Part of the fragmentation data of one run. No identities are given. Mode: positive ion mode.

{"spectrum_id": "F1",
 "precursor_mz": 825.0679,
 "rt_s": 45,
 "mass_to_charge": [644.007, 203.051, 645.025, 204.063, 315.081, 185.043, 724.047, 757.051, 617.912, 552.014, 622.982, 469.013, 478.803, 701.935],
 "i": [100.0, 53.5, 32.8, 8.1, 7.3, 6.8, 6.8, 6.6, 5.9, 5.7, 5.7, 5.5, 5.5, 5.5]}

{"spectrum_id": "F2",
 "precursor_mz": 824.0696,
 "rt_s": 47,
 "mass_to_charge": [644.005, 203.055, 645.023, 204.068, 587.909, 713.407, 135.008, 643.915, 641.002, 257.072, 205.044, 149.017, 527.433, 671.911],
 "i": [100.0, 52.3, 14.7, 12.3, 9.6, 9.6, 9.0, 7.6, 7.4, 7.2, 6.3, 6.1, 5.9, 5.9]}

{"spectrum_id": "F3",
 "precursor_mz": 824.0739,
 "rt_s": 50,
 "mass_to_charge": [644.012, 203.054, 645.023, 515.903, 562.717, 205.056, 449.045, 513.812, 645.989, 773.954, 537.951, 315.074, 628.488, 643.887],
 "i": [100.0, 64.4, 11.0, 8.5, 8.3, 8.1, 7.9, 7.9, 7.9, 7.5, 7.3, 6.7, 6.0, 5.8]}

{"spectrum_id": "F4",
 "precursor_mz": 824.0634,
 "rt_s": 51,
 "mass_to_charge": [644.018, 203.051, 624.393, 610.426, 720.904, 634.892, 204.056, 648.356, 527.899, 644.992, 726.434, 532.853, 539.768, 572.918],
 "i": [100.0, 26.7, 10.2, 7.0, 6.4, 6.2, 6.0, 6.0, 5.8, 5.8, 5.5, 5.3, 5.3, 5.3]}

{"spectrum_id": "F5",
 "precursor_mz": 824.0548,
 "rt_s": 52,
 "mass_to_charge": [644.011, 203.055, 645.016, 462.992, 600.424, 600.929, 200.070, 494.878, 482.852, 501.968, 602.892, 643.889, 735.987, 775.952],
 "i": [100.0, 45.7, 38.6, 7.5, 7.5, 7.5, 6.8, 6.6, 5.4, 5.4, 5.4, 5.0, 4.8, 4.8]}

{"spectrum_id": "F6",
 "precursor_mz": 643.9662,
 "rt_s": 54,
 "mass_to_charge": [314.773, 467.910, 329.928, 358.971, 486.900, 544.829, 472.836, 597.030, 387.886, 434.917, 203.053, 522.926, 633.482],
 "i": [100.0, 73.9, 71.7, 71.7, 60.9, 60.9, 54.4, 54.4, 52.2, 50.0, 47.9, 37.0, 37.0]}

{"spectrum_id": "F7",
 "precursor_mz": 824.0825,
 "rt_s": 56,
 "mass_to_charge": [644.012, 203.054, 645.006, 688.846, 526.847, 701.549, 204.054, 663.159, 231.098, 219.029, 623.036, 315.078, 415.971, 527.853],
 "i": [100.0, 47.4, 19.6, 8.8, 7.6, 7.4, 7.2, 6.9, 6.1, 5.7, 5.7, 5.5, 5.3, 5.3]}

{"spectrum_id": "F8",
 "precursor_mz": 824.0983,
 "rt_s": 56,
 "mass_to_charge": [644.010, 203.055, 645.020, 703.906, 205.053, 668.788, 592.077, 577.892, 642.356, 658.772, 664.071, 270.975, 608.910, 534.930],
 "i": [100.0, 46.1, 32.2, 9.1, 7.8, 7.6, 7.4, 5.0, 4.8, 4.8, 4.6, 4.3, 4.3, 4.1]}

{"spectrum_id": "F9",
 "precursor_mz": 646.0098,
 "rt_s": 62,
 "mass_to_charge": [644.011, 203.053, 514.986, 302.919, 164.911, 575.053, 368.998, 575.729, 584.861, 580.775, 562.947, 583.511, 644.399, 582.999],
 "i": [100.0, 18.0, 8.8, 7.0, 6.6, 5.3, 4.7, 4.7, 4.7, 4.5, 4.3, 3.9, 3.8, 3.6]}

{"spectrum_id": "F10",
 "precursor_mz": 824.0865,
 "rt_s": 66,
 "mass_to_charge": [644.015, 203.052, 645.017, 646.024, 565.451, 276.933, 549.763, 692.312, 645.330, 634.845, 655.814, 206.044, 714.821, 643.931],
 "i": [100.0, 35.7, 30.4, 14.2, 13.9, 9.1, 9.1, 8.9, 8.4, 7.3, 7.3, 7.1, 6.8, 6.1]}

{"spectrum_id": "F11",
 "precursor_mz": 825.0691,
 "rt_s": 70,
 "mass_to_charge": [644.013, 203.053, 645.006, 205.059, 609.843, 451.946, 221.059, 270.963, 558.971, 204.057, 644.439, 509.794, 611.379, 696.850],
 "i": [100.0, 69.8, 25.4, 15.7, 10.7, 10.4, 9.8, 8.9, 8.3, 8.0, 8.0, 7.1, 6.8, 6.8]}

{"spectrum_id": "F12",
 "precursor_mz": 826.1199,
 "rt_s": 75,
 "mass_to_charge": [644.010, 622.030, 203.054, 188.071, 645.023, 249.059, 623.017, 205.091, 206.107, 119.030, 586.894, 455.993, 667.790, 684.952],
 "i": [100.0, 70.8, 29.4, 19.7, 16.9, 12.7, 10.5, 10.3, 8.8, 8.1, 7.9, 7.7, 7.7, 7.5]}

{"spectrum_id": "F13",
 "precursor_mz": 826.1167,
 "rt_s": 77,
 "mass_to_charge": [622.026, 644.020, 203.051, 188.068, 205.102, 206.101, 645.012, 618.875, 142.063, 614.327, 189.072, 204.062, 541.259, 644.091],
 "i": [100.0, 80.0, 60.6, 29.4, 20.2, 15.3, 11.0, 8.2, 7.9, 7.9, 7.4, 7.4, 7.4, 7.4]}

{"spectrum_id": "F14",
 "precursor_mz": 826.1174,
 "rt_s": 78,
 "mass_to_charge": [622.031, 644.021, 203.052, 188.070, 205.099, 645.017, 623.031, 540.009, 206.099, 205.067, 667.964, 207.069, 203.011, 393.801],
 "i": [100.0, 48.1, 33.9, 28.5, 19.6, 16.9, 13.3, 11.6, 9.2, 8.7, 6.6, 6.4, 5.8, 5.6]}

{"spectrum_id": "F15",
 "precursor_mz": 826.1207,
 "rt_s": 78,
 "mass_to_charge": [622.023, 644.009, 623.038, 203.052, 188.069, 205.104, 648.407, 317.045, 700.873, 146.056, 189.080, 250.059, 645.068, 646.129],
 "i": [100.0, 65.6, 30.2, 26.2, 19.7, 9.0, 8.2, 6.3, 5.9, 5.7, 5.1, 4.8, 4.8, 4.8]}

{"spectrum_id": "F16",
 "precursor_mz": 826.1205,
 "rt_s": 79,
 "mass_to_charge": [622.027, 644.018, 205.097, 623.034, 203.054, 204.058, 206.098, 645.013, 188.074, 539.999, 694.853, 176.040, 570.974, 188.056],
 "i": [100.0, 48.0, 40.3, 12.9, 12.2, 10.6, 10.6, 9.3, 7.3, 6.4, 5.4, 5.2, 5.1, 4.9]}

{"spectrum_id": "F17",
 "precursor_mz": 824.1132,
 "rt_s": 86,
 "mass_to_charge": [622.027, 644.014, 188.070, 203.050, 205.101, 645.019, 228.078, 623.015, 227.076, 206.102, 332.955, 623.078, 199.076, 638.828],
 "i": [100.0, 44.1, 25.9, 21.8, 14.2, 9.1, 6.4, 5.8, 5.3, 4.7, 4.7, 4.7, 4.4, 4.4]}

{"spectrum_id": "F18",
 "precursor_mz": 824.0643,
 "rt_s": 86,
 "mass_to_charge": [622.032, 644.012, 205.098, 203.052, 621.919, 188.070, 645.011, 643.924, 558.918, 621.964, 720.386, 760.754, 667.474, 623.022],
 "i": [100.0, 92.9, 38.3, 35.0, 22.7, 16.7, 15.6, 9.1, 8.2, 7.8, 7.8, 7.8, 7.1, 6.2]}

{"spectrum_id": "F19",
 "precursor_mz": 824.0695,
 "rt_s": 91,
 "mass_to_charge": [644.010, 203.048, 645.005, 622.019, 175.032, 449.966, 554.801, 619.810, 662.012, 441.799, 660.813, 508.794, 621.792, 646.014],
 "i": [100.0, 40.6, 25.4, 16.1, 10.8, 8.1, 8.1, 7.4, 7.4, 7.1, 6.8, 6.5, 6.5, 6.5]}

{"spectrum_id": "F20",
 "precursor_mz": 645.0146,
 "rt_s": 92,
 "mass_to_charge": [446.258, 456.940, 272.013, 404.915, 467.878, 504.907, 407.974, 486.898, 527.924, 527.143],
 "i": [100.0, 92.3, 84.6, 76.9, 69.3, 69.3, 64.1, 61.6, 56.4, 41.0]}

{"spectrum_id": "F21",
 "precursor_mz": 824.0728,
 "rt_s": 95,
 "mass_to_charge": [644.006, 203.053, 622.028, 644.993, 668.900, 80.954, 562.747, 623.040, 737.854, 348.841, 498.992, 561.967, 680.673, 301.900],
 "i": [100.0, 72.0, 37.8, 24.9, 13.0, 10.7, 10.2, 8.8, 8.8, 8.2, 8.2, 8.2, 8.2, 7.9]}

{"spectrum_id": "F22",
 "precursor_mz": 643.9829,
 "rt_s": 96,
 "mass_to_charge": [464.935, 333.758, 508.507, 547.708, 531.169, 492.855, 433.093],
 "i": [100.0, 87.5, 79.2, 70.9, 64.6, 52.1, 37.5]}

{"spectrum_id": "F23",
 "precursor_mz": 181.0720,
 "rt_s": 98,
 "mass_to_charge": [181.074, 159.972, 142.057, 131.953, 141.947],
 "i": [100.0, 10.2, 9.5, 4.3, 4.0]}

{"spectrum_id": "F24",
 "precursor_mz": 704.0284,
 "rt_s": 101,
 "mass_to_charge": [644.014, 80.947, 428.998, 549.861, 598.832, 640.865, 645.023, 584.864, 684.016, 438.073, 633.423, 259.012, 424.311, 587.648],
 "i": [100.0, 10.1, 9.3, 6.1, 5.6, 5.6, 5.6, 5.3, 4.7, 4.5, 4.5, 4.2, 4.2, 4.2]}

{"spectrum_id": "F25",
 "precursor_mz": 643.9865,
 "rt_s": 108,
 "mass_to_charge": [236.100, 585.935, 344.838, 569.894, 583.804, 267.971, 424.954, 425.008, 563.775],
 "i": [100.0, 79.0, 73.7, 65.8, 65.8, 57.9, 57.9, 52.6, 50.0]}

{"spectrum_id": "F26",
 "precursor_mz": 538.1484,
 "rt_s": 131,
 "mass_to_charge": [198.058, 168.105, 341.099, 199.059, 538.156, 151.101, 198.013, 330.912, 508.599, 168.077, 271.027, 200.055, 204.086, 222.881],
 "i": [100.0, 18.7, 14.9, 14.5, 13.3, 9.4, 9.2, 8.4, 7.4, 7.2, 6.8, 6.6, 6.4, 6.4]}

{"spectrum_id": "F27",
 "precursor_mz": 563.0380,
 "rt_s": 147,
 "mass_to_charge": [293.013, 294.015, 556.992, 132.081, 308.989, 500.993, 107.055, 433.494, 235.907, 274.902, 295.005, 295.028, 384.972, 499.172],
 "i": [100.0, 13.3, 9.6, 9.3, 8.4, 8.4, 8.1, 8.1, 7.1, 5.9, 5.7, 5.7, 4.9, 4.9]}

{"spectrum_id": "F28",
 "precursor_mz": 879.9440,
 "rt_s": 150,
 "mass_to_charge": [274.093, 204.090, 292.105, 186.076, 879.943, 173.130, 126.056, 197.047, 256.083, 657.223, 420.815, 807.163, 228.126, 413.772],
 "i": [100.0, 36.2, 28.1, 27.5, 26.1, 25.9, 17.8, 13.0, 12.6, 12.1, 11.7, 11.4, 10.8, 10.3]}

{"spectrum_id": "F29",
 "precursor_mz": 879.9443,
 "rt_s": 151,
 "mass_to_charge": [274.092, 186.076, 292.096, 138.054, 329.187, 144.066, 300.189, 293.087, 608.008, 523.254, 763.414, 848.452, 428.255, 807.923],
 "i": [100.0, 34.2, 27.0, 23.2, 22.9, 22.6, 20.3, 16.2, 15.9, 15.6, 14.8, 14.2, 13.9, 13.9]}

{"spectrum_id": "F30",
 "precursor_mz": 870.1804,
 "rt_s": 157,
 "mass_to_charge": [274.088, 204.089, 275.101, 292.103, 756.640, 167.033, 205.086, 293.104, 138.054, 428.259, 201.136, 692.869, 228.133, 865.925],
 "i": [100.0, 39.7, 30.9, 24.4, 23.4, 21.4, 21.0, 18.3, 18.0, 17.6, 16.6, 14.9, 13.6, 13.2]}

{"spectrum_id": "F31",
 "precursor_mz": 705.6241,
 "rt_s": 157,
 "mass_to_charge": [644.015, 520.281, 703.885, 491.271, 645.009, 226.154, 173.130, 274.091, 447.492, 204.087, 686.379, 420.736, 568.969, 595.678],
 "i": [100.0, 50.4, 45.6, 32.0, 31.2, 28.0, 22.1, 19.5, 17.9, 16.5, 16.3, 14.9, 14.7, 14.4]}

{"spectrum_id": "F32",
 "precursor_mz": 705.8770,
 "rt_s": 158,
 "mass_to_charge": [644.011, 491.284, 201.122, 173.134, 274.093, 703.890, 686.134, 519.782, 155.083, 428.247, 264.139, 607.998, 611.321, 595.004],
 "i": [100.0, 30.6, 24.1, 23.1, 20.2, 17.7, 16.5, 15.9, 15.7, 15.7, 12.5, 12.4, 11.4, 11.2]}

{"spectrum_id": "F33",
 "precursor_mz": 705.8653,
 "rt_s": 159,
 "mass_to_charge": [644.014, 644.418, 568.011, 617.843, 353.066, 366.145, 205.089, 325.184, 423.887, 487.036, 607.663, 536.264, 491.791, 116.067],
 "i": [100.0, 12.2, 11.7, 11.7, 11.2, 10.7, 10.4, 10.2, 9.7, 9.4, 9.2, 8.9, 8.7, 8.2]}

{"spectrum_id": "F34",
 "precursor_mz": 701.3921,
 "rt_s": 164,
 "mass_to_charge": [644.013, 701.388, 645.020, 232.981, 300.198, 600.983, 342.922, 478.961, 385.124, 447.814, 685.633, 596.233, 204.083, 355.243],
 "i": [100.0, 80.4, 13.5, 12.1, 11.9, 7.3, 6.9, 6.9, 6.7, 6.1, 6.0, 5.8, 5.4, 5.0]}

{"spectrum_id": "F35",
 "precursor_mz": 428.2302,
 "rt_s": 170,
 "mass_to_charge": [428.231, 383.867, 411.187, 264.017, 216.124, 425.771, 285.127, 384.094, 323.117, 384.988, 388.150, 327.960, 162.055, 383.953],
 "i": [100.0, 15.5, 14.5, 13.8, 12.8, 12.8, 12.1, 12.1, 11.5, 11.5, 11.5, 11.1, 10.8, 10.8]}

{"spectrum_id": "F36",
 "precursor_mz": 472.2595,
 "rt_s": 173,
 "mass_to_charge": [472.257, 89.061, 144.893, 144.080, 298.139, 210.115, 166.093, 321.178, 187.092, 425.269, 355.053, 431.145, 281.882, 296.200],
 "i": [100.0, 14.8, 14.5, 12.2, 10.5, 10.3, 9.7, 9.7, 9.1, 9.1, 8.8, 8.3, 7.7, 7.7]}

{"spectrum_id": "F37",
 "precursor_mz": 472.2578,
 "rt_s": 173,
 "mass_to_charge": [472.255, 297.072, 364.826, 89.059, 269.909, 225.850, 325.060, 418.907, 274.861, 134.088, 469.751, 400.132, 407.997, 429.022],
 "i": [100.0, 19.2, 13.0, 11.2, 11.2, 9.9, 9.9, 9.9, 9.4, 8.6, 8.6, 8.1, 7.8, 7.8]}

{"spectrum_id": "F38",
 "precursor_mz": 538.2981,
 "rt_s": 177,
 "mass_to_charge": [538.298, 430.672, 457.479, 465.804, 476.748, 146.094, 133.088, 267.179, 400.090, 535.100, 316.961, 323.873, 513.520, 89.050],
 "i": [100.0, 17.2, 13.5, 13.5, 13.5, 10.8, 10.5, 10.5, 10.5, 10.5, 10.2, 9.6, 9.6, 9.3]}

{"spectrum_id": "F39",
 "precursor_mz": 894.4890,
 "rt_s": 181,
 "mass_to_charge": [894.486, 767.474, 767.122, 734.765, 622.040, 181.107, 200.107, 696.768, 749.010, 891.947, 300.121, 468.215, 758.454, 226.160],
 "i": [100.0, 55.0, 53.8, 47.9, 35.5, 33.7, 27.8, 27.8, 27.2, 27.2, 26.0, 26.0, 26.0, 25.4]}

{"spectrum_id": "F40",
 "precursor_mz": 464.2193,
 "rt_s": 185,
 "mass_to_charge": [464.215, 297.128, 298.132, 289.158, 288.162, 199.101, 391.186, 209.107, 152.937, 342.163, 447.244, 404.186, 209.875, 215.022],
 "i": [100.0, 27.1, 7.9, 6.9, 6.3, 4.7, 4.4, 4.0, 3.2, 3.1, 3.0, 2.9, 2.8, 2.8]}

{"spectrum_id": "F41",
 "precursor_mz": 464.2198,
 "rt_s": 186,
 "mass_to_charge": [464.219, 297.122, 298.131, 359.058, 409.825, 405.200, 394.811, 324.731, 347.160, 137.059, 271.149, 143.995, 403.037, 138.062],
 "i": [100.0, 23.2, 13.3, 9.6, 8.9, 8.7, 8.5, 8.3, 8.1, 7.9, 7.5, 7.1, 6.8, 6.4]}

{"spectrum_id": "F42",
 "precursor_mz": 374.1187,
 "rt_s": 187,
 "mass_to_charge": [374.119, 226.052, 341.133, 145.048, 238.986, 210.030, 168.064, 142.996, 149.073, 146.069, 236.983, 309.075, 130.909, 283.824],
 "i": [100.0, 24.1, 24.1, 9.9, 9.9, 9.3, 9.0, 7.7, 7.4, 7.1, 6.8, 6.8, 6.6, 6.6]}

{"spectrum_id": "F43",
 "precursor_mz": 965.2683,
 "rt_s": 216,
 "mass_to_charge": [120.081, 274.091, 288.155, 204.088, 136.076, 138.053, 416.208, 366.136, 129.105, 168.067, 938.132, 311.167, 270.143, 952.485],
 "i": [100.0, 61.0, 61.0, 54.4, 43.5, 39.3, 32.6, 32.3, 32.1, 31.6, 30.8, 29.7, 29.2, 27.6]}

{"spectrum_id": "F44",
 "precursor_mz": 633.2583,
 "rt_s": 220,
 "mass_to_charge": [633.255, 299.138, 429.171, 300.143, 227.114, 411.152, 327.142, 428.160, 504.028, 286.127, 521.347, 558.087, 282.131, 227.090],
 "i": [100.0, 61.4, 16.1, 11.6, 7.9, 7.0, 6.8, 6.8, 6.2, 6.0, 5.5, 5.3, 5.2, 4.9]}

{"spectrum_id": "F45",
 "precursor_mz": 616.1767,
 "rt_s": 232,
 "mass_to_charge": [616.179, 557.166, 614.191, 498.151, 558.173, 333.949, 274.931, 393.971, 342.865, 446.428, 531.844, 441.084, 208.964, 499.407],
 "i": [100.0, 31.1, 16.2, 14.7, 10.5, 4.2, 4.0, 3.7, 3.3, 3.3, 3.1, 3.1, 3.0, 2.9]}

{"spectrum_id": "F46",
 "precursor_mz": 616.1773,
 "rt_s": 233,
 "mass_to_charge": [616.177, 557.162, 498.149, 614.182, 558.161, 499.152, 555.168, 496.156, 559.164, 556.160, 558.013, 554.779, 289.152, 543.148],
 "i": [100.0, 15.0, 7.6, 6.3, 5.6, 3.6, 1.8, 1.4, 1.3, 1.0, 0.9, 0.9, 0.8, 0.8]}

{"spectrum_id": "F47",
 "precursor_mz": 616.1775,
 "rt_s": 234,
 "mass_to_charge": [616.177, 557.165, 614.181, 498.151, 558.167, 499.150, 555.164, 559.172, 540.008, 497.152, 484.127],
 "i": [100.0, 12.8, 6.8, 4.9, 4.4, 1.8, 1.4, 1.2, 0.7, 0.7, 0.6]}

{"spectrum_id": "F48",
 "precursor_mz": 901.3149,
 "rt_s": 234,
 "mass_to_charge": [616.179, 617.177, 618.179, 557.162, 614.184, 877.194, 881.351, 807.491, 858.900, 873.172, 888.756, 901.313, 159.093, 883.238],
 "i": [100.0, 38.4, 14.7, 14.2, 10.4, 4.1, 3.9, 3.8, 3.6, 3.5, 3.4, 3.4, 3.3, 3.3]}

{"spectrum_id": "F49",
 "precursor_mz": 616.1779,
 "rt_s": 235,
 "mass_to_charge": [616.177, 557.163, 498.151, 558.165, 614.178, 499.151, 497.146, 555.164, 559.172, 556.168, 500.163],
 "i": [100.0, 16.5, 6.6, 6.4, 5.8, 2.2, 1.2, 1.2, 1.1, 0.6, 0.6]}

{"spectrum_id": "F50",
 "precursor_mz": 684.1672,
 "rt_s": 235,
 "mass_to_charge": [656.170, 657.182, 654.175, 521.141, 616.182, 684.175, 334.312, 579.157, 605.407, 594.140, 147.079, 573.733, 656.115, 595.662],
 "i": [100.0, 35.9, 23.9, 23.1, 17.7, 14.2, 12.1, 10.7, 10.7, 10.2, 9.9, 9.9, 9.9, 9.1]}

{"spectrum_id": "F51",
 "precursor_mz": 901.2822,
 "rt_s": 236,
 "mass_to_charge": [616.176, 617.183, 888.621, 885.100, 899.451, 725.358, 889.911, 884.810, 871.964, 614.174, 807.406, 824.353, 347.144, 668.318],
 "i": [100.0, 52.0, 27.1, 26.8, 22.5, 21.9, 21.9, 20.9, 20.3, 17.8, 16.9, 16.6, 16.0, 15.4]}

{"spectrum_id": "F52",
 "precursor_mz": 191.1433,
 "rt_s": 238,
 "mass_to_charge": [135.081, 191.146, 149.098, 108.047, 119.009, 150.099],
 "i": [100.0, 67.9, 33.0, 11.0, 9.5, 4.6]}

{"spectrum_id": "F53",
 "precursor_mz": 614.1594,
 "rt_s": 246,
 "mass_to_charge": [498.148, 557.178, 572.144, 499.147, 558.164, 526.156, 345.125, 294.251, 573.152, 141.135, 528.152, 527.161, 484.280, 514.134],
 "i": [100.0, 90.2, 56.2, 52.7, 47.3, 44.6, 40.2, 38.4, 38.4, 34.8, 34.8, 33.9, 33.0, 33.0]}

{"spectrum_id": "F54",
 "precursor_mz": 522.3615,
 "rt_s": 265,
 "mass_to_charge": [184.074, 522.359, 104.107, 520.344, 504.340, 185.078, 463.226, 124.996, 443.944, 422.204, 434.333, 460.246, 186.077, 198.059],
 "i": [100.0, 63.5, 10.0, 7.3, 5.9, 5.0, 3.6, 3.5, 3.4, 3.2, 3.2, 3.2, 3.1, 3.1]}

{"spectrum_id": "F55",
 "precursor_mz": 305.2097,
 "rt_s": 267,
 "mass_to_charge": [305.210, 303.228, 184.073, 229.204, 162.951, 258.891, 212.858, 164.995, 216.888, 177.166, 240.096, 125.072, 197.081, 270.114],
 "i": [100.0, 10.7, 10.5, 7.5, 6.0, 6.0, 5.8, 5.4, 5.4, 5.1, 4.6, 4.2, 4.2, 4.2]}

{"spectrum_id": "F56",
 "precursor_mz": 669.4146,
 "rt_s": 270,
 "mass_to_charge": [669.419, 376.097, 623.046, 212.056, 264.790, 401.076, 441.295, 622.034, 482.744, 407.300, 493.057, 520.733, 90.060, 543.274],
 "i": [100.0, 17.7, 14.4, 13.7, 12.7, 12.7, 12.7, 12.4, 11.8, 11.1, 11.1, 11.1, 10.8, 10.8]}

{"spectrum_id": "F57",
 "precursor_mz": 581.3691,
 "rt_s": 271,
 "mass_to_charge": [581.364, 441.901, 464.932, 578.281, 419.812, 177.082, 245.221, 320.043, 328.154, 157.121, 297.115, 400.248, 519.341, 337.238],
 "i": [100.0, 12.1, 11.4, 11.4, 10.9, 9.9, 8.9, 8.9, 8.9, 8.7, 8.7, 8.7, 8.7, 8.2]}

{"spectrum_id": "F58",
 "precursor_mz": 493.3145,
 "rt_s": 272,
 "mass_to_charge": [493.317, 184.073, 351.223, 421.776, 236.997, 478.327, 118.083, 117.960, 475.239, 313.279, 303.033, 329.184, 374.229, 490.296],
 "i": [100.0, 13.2, 13.2, 10.8, 10.3, 10.0, 9.5, 8.9, 8.9, 8.6, 8.4, 8.4, 8.4, 8.1]}

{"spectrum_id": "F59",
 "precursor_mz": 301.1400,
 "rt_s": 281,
 "mass_to_charge": [177.162, 265.253, 216.876, 283.260, 186.154, 219.136, 226.892, 284.262, 154.132, 253.884, 205.124, 189.051, 277.903, 83.079],
 "i": [100.0, 70.5, 53.4, 50.0, 45.5, 45.5, 45.5, 44.3, 43.2, 42.0, 40.9, 39.8, 38.6, 37.5]}

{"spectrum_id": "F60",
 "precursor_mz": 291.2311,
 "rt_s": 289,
 "mass_to_charge": [291.231, 187.079, 182.055, 279.143, 237.131, 185.131, 258.873, 124.080, 259.078, 185.007, 137.005, 160.914, 262.827, 223.120],
 "i": [100.0, 11.4, 11.1, 10.6, 9.0, 8.2, 8.2, 7.9, 7.9, 6.9, 6.3, 5.8, 5.3, 4.5]}

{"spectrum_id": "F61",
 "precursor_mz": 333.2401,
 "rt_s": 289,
 "mass_to_charge": [333.240, 180.987, 210.166, 228.973, 147.117, 239.200, 175.101, 150.136, 331.229, 295.238, 219.205],
 "i": [100.0, 17.0, 11.9, 11.0, 8.6, 8.0, 7.4, 6.5, 6.0, 5.4, 5.1]}

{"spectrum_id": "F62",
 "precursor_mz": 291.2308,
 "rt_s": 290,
 "mass_to_charge": [291.228, 278.159, 257.052, 232.116, 289.158, 216.088, 251.117, 265.891, 251.147, 154.004, 200.162, 226.898, 266.887, 245.041],
 "i": [100.0, 13.0, 12.0, 11.8, 9.9, 7.5, 7.2, 7.2, 6.7, 6.3, 6.3, 6.3, 5.8, 4.8]}

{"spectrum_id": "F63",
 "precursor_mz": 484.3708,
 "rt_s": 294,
 "mass_to_charge": [429.342, 447.348, 481.357, 137.096, 139.109, 432.363, 300.252, 299.256, 377.931, 143.073, 157.086, 446.322, 431.350, 311.221],
 "i": [100.0, 71.2, 58.7, 51.3, 50.0, 50.0, 47.5, 46.2, 46.2, 43.8, 43.8, 42.5, 41.3, 40.0]}

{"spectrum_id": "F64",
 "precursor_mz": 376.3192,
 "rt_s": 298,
 "mass_to_charge": [376.319, 136.047, 83.084, 276.166, 356.342, 106.025, 321.239, 319.266, 343.279, 357.290, 217.156, 84.045, 372.094],
 "i": [100.0, 12.5, 10.0, 9.3, 9.0, 8.7, 8.7, 8.4, 8.1, 8.1, 7.8, 7.5, 5.3]}

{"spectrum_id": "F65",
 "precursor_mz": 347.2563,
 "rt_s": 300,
 "mass_to_charge": [347.257, 263.033, 261.110, 95.015, 242.099, 114.935, 159.079, 345.228, 256.220, 311.183, 345.269, 165.164, 157.186, 274.214],
 "i": [100.0, 9.9, 8.3, 7.0, 6.8, 6.4, 6.4, 6.4, 5.6, 5.6, 5.6, 5.4, 4.8, 4.8]}

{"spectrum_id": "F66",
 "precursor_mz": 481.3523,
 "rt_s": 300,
 "mass_to_charge": [481.349, 479.369, 479.331, 339.255, 465.357, 443.312, 447.344, 331.262, 291.239, 321.240, 245.149, 448.357, 464.310, 270.195],
 "i": [100.0, 25.9, 25.0, 18.4, 12.1, 11.1, 9.3, 7.5, 7.2, 7.2, 7.0, 6.8, 6.2, 5.7]}

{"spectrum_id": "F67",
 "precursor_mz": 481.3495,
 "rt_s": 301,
 "mass_to_charge": [481.351, 479.328, 479.275, 448.364, 337.240, 217.048, 465.354, 449.388, 331.267, 417.330, 263.241, 479.368, 339.252, 478.353],
 "i": [100.0, 11.1, 10.4, 10.3, 8.6, 8.4, 7.7, 7.6, 7.3, 7.1, 6.7, 6.7, 6.4, 6.3]}

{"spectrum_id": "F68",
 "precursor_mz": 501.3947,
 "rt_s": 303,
 "mass_to_charge": [501.399, 95.085, 465.376, 393.304, 485.389, 285.123, 217.198, 499.351, 203.180, 123.039, 294.209, 457.341, 328.236, 374.311],
 "i": [100.0, 23.5, 15.4, 12.5, 12.3, 11.6, 10.4, 10.2, 9.3, 9.1, 8.5, 8.2, 8.0, 8.0]}

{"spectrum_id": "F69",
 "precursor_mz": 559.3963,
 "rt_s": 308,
 "mass_to_charge": [559.393, 557.387, 557.318, 281.245, 503.267, 299.261, 337.224, 521.383, 152.945, 557.202, 263.167, 388.234, 389.340, 523.296],
 "i": [100.0, 87.1, 19.2, 17.1, 16.8, 13.4, 12.9, 12.1, 11.3, 11.1, 10.3, 10.3, 10.3, 9.7]}

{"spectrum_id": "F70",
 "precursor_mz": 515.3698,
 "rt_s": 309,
 "mass_to_charge": [515.374, 513.350, 300.262, 340.268, 501.393, 449.297, 473.333, 329.118, 367.255, 183.027, 279.237, 512.509, 205.156, 278.233],
 "i": [100.0, 40.6, 7.5, 7.2, 6.9, 6.7, 6.5, 6.3, 6.3, 6.1, 6.0, 5.9, 5.3, 5.3]}

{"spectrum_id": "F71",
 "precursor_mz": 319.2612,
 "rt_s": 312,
 "mass_to_charge": [319.262, 97.102, 245.231, 147.118, 299.143, 201.020, 176.967, 256.077, 302.891, 250.938, 303.220],
 "i": [100.0, 12.5, 12.0, 9.8, 8.2, 8.0, 7.2, 7.2, 6.9, 6.1, 5.9]}

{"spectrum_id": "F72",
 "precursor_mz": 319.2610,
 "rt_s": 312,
 "mass_to_charge": [319.262, 183.175, 299.166, 241.103, 297.173, 131.091, 281.109, 280.167, 133.009, 256.260, 317.249, 188.820, 219.017, 283.249],
 "i": [100.0, 16.4, 13.9, 13.3, 13.0, 11.5, 9.7, 9.1, 7.0, 7.0, 6.1, 5.8, 5.2, 4.8]}

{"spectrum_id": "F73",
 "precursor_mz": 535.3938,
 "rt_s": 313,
 "mass_to_charge": [535.400, 533.382, 339.251, 519.403, 501.394, 294.237, 355.266, 391.275, 361.270, 337.230, 450.186, 503.418, 313.260, 151.114],
 "i": [100.0, 60.8, 56.3, 32.0, 23.3, 19.3, 14.5, 12.3, 11.8, 9.3, 9.3, 9.3, 9.1, 8.9]}

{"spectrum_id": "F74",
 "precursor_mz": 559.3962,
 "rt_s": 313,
 "mass_to_charge": [559.402, 557.384, 541.300, 520.430, 557.330, 420.218, 557.455, 361.237, 556.383, 525.383, 259.052, 339.255, 519.259, 173.031],
 "i": [100.0, 55.9, 6.8, 5.3, 5.3, 5.2, 5.1, 5.0, 5.0, 4.8, 4.5, 4.5, 4.4, 4.2]}

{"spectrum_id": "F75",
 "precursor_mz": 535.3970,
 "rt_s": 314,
 "mass_to_charge": [535.399, 339.252, 533.377, 501.397, 519.414, 533.325, 518.388, 377.269, 340.249, 294.246, 299.261, 389.305, 371.258, 307.199],
 "i": [100.0, 63.9, 47.0, 9.6, 8.1, 7.8, 7.3, 6.7, 6.3, 6.0, 6.0, 5.3, 5.3, 5.1]}

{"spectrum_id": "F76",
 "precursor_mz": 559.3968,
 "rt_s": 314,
 "mass_to_charge": [559.397, 557.382, 339.246, 245.229, 361.230, 543.474, 239.166, 264.239, 83.085, 143.104, 177.167, 178.168, 445.380, 173.121],
 "i": [100.0, 74.5, 10.4, 9.4, 7.4, 5.4, 4.8, 4.5, 4.3, 3.8, 3.7, 3.5, 3.4, 3.3]}

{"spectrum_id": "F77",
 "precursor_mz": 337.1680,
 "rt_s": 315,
 "mass_to_charge": [337.167, 225.040, 227.036, 239.059, 335.155, 189.007, 219.068, 174.989, 182.995, 199.029, 253.074, 191.004, 181.054, 183.038],
 "i": [100.0, 22.9, 22.9, 22.1, 22.1, 19.8, 15.1, 14.3, 12.6, 11.5, 10.7, 10.5, 8.6, 8.4]}

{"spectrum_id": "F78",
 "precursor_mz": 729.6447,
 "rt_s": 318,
 "mass_to_charge": [376.317, 377.325, 375.285, 561.427, 378.320, 364.305, 185.193, 559.402, 475.285, 323.165, 295.240, 572.114, 667.232, 302.142],
 "i": [100.0, 45.6, 18.6, 7.9, 6.8, 6.7, 5.9, 5.6, 4.8, 4.6, 4.4, 4.4, 4.4, 4.3]}

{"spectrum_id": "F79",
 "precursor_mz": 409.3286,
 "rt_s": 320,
 "mass_to_charge": [409.328, 353.280, 375.322, 407.169, 120.088, 370.190, 407.336, 203.180, 389.324, 189.123, 97.102, 155.022, 213.036, 269.089],
 "i": [100.0, 8.8, 8.7, 7.7, 7.6, 7.0, 6.8, 6.6, 6.4, 6.1, 5.9, 5.9, 5.9, 5.9]}

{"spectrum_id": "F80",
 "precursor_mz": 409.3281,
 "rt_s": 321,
 "mass_to_charge": [409.330, 264.267, 126.061, 281.251, 181.159, 111.122, 349.283, 373.318, 389.339, 407.160, 184.072, 177.165, 189.169, 221.106],
 "i": [100.0, 10.7, 10.5, 9.5, 8.8, 8.4, 8.4, 8.4, 8.2, 7.8, 7.6, 7.4, 6.7, 6.7]}

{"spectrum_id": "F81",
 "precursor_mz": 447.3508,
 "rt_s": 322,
 "mass_to_charge": [447.350, 403.359, 431.355, 411.334, 429.336, 413.355, 445.314, 401.342, 389.346, 111.117, 445.358, 121.100, 251.202, 149.096],
 "i": [100.0, 79.9, 45.1, 44.4, 32.7, 23.5, 15.0, 13.7, 12.6, 12.2, 12.2, 12.0, 11.7, 11.3]}

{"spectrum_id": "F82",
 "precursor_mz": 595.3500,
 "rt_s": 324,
 "mass_to_charge": [595.350, 593.432, 577.484, 337.180, 579.351, 83.085, 557.450, 592.353, 593.327, 593.480, 492.406, 391.192, 575.467, 373.309],
 "i": [100.0, 30.8, 28.3, 28.1, 28.1, 24.1, 23.2, 23.2, 23.2, 23.2, 22.6, 19.5, 19.5, 19.2]}

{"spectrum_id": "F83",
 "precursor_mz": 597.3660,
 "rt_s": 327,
 "mass_to_charge": [391.199, 373.188, 393.197, 597.366, 392.205, 375.184, 389.192, 371.176, 558.462, 281.250, 595.407, 395.187, 594.359, 595.343],
 "i": [100.0, 34.2, 28.9, 24.8, 17.6, 8.0, 6.7, 6.5, 6.3, 5.8, 5.1, 4.9, 4.9, 4.6]}

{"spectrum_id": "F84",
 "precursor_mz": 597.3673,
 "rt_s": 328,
 "mass_to_charge": [595.546, 391.200, 597.366, 373.191, 393.199, 392.199, 374.197, 577.536, 559.471, 594.373, 391.357, 595.354, 576.470, 561.483],
 "i": [100.0, 80.9, 43.1, 36.4, 31.9, 13.9, 11.6, 10.2, 10.0, 9.2, 8.8, 8.7, 8.6, 8.2]}

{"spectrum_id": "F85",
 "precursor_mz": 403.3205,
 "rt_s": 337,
 "mass_to_charge": [403.318, 401.313, 296.290, 324.029, 137.136, 171.115, 398.344, 206.874, 98.935, 280.208, 321.256, 207.135, 225.006, 245.194],
 "i": [100.0, 10.9, 6.9, 6.9, 6.5, 5.9, 5.7, 5.5, 5.1, 4.9, 4.7, 4.6, 4.6, 4.6]}

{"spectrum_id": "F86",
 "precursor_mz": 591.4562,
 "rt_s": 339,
 "mass_to_charge": [591.461, 589.443, 575.465, 577.490, 557.457, 559.467, 279.232, 588.551, 403.358, 339.250, 391.355, 405.369, 560.478, 375.361],
 "i": [100.0, 42.0, 35.6, 22.9, 22.5, 21.0, 19.9, 18.2, 13.8, 12.7, 11.9, 10.5, 10.5, 8.8]}

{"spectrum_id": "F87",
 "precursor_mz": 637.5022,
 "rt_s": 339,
 "mass_to_charge": [637.502, 635.483, 634.476, 339.166, 597.381, 600.359, 471.334, 339.252, 395.097, 599.331, 571.529, 591.364, 279.229, 341.249],
 "i": [100.0, 17.8, 17.2, 3.1, 2.8, 2.8, 2.7, 2.6, 2.3, 2.3, 2.2, 2.2, 2.0, 2.0]}

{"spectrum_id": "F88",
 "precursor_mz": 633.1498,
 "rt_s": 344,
 "mass_to_charge": [633.150, 631.462, 615.461, 356.071, 253.212, 353.226, 372.102, 373.092, 357.068, 431.084, 169.051, 521.300, 355.067, 457.362],
 "i": [100.0, 32.6, 14.0, 6.9, 6.7, 6.6, 6.3, 6.3, 6.2, 6.1, 5.9, 5.8, 5.7, 5.7]}

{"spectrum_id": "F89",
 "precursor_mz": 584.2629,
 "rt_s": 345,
 "mass_to_charge": [299.140, 584.264, 300.143, 286.132, 297.124, 287.135],
 "i": [100.0, 26.1, 16.7, 15.3, 6.0, 3.8]}

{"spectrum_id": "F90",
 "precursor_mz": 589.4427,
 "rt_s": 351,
 "mass_to_charge": [589.444, 300.139, 299.140, 587.547, 587.445, 337.237, 319.227, 277.217, 279.229, 301.146, 339.246, 575.468, 311.223, 295.239],
 "i": [100.0, 27.0, 26.3, 26.1, 10.3, 9.5, 8.4, 7.8, 6.2, 5.8, 5.8, 5.7, 5.3, 4.4]}

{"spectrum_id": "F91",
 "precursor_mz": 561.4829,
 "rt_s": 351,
 "mass_to_charge": [561.489, 559.475, 282.277, 541.452, 523.453, 558.450, 111.116, 543.475, 137.094, 247.170, 403.361, 558.411, 464.373, 293.250],
 "i": [100.0, 90.7, 31.5, 29.2, 27.8, 25.6, 21.4, 19.9, 17.4, 16.9, 16.9, 16.3, 15.5, 15.2]}

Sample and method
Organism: Homo sapiens
Instrument: maXis
Data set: DrugMetabolism
Repository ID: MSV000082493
